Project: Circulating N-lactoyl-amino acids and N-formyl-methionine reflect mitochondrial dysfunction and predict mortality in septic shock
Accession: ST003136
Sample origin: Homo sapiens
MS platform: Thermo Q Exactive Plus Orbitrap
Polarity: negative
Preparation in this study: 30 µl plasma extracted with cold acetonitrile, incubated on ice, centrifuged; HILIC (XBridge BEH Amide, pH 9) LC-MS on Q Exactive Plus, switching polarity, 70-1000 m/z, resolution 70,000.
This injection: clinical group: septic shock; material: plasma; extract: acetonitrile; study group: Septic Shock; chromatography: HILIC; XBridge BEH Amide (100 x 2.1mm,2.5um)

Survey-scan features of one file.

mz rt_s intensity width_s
714.509 94 4.0e5 5
740.523 94 3.2e5 5
310.089 94 2.8e5 5
425.255 94 2.7e5 6
195.103 94 2.4e5 6
180.103 94 2.2e5 5
284.223 94 2.2e5 6
90.734 94 1.9e5 5
827.596 94 1.5e5 8
605.407 94 1.5e5 6
171.012 94 1.5e5 7
211.025 94 1.2e5 8
90.845 94 8.0e4 5
227.165 94 7.2e4 11
217.037 94 6.6e4 11
830.591 94 5.8e4 7
804.576 94 5.6e4 5
263.165 94 5.5e4 7
491.375 94 5.4e4 5
194.046 96 3.7e5 6
537.416 96 2.9e5 6
387.185 96 2.8e5 6
232.119 96 2.5e5 5
801.576 96 2.5e5 7
155.108 96 2.5e5 6
716.524 96 2.0e5 6
455.248 96 1.9e5 6
247.073 96 1.8e5 6
313.239 96 1.5e5 6
445.191 96 1.5e5 8
177.092 96 1.4e5 7
227.997 96 1.4e5 6
203.997 96 1.1e5 8
467.374 96 7.6e4 5
247.155 96 7.2e4 9
254.073 96 6.1e4 6
90.958 96 5.8e4 7
197.049 96 5.6e4 7
465.359 96 5.6e4 5
333.208 96 4.6e4 6
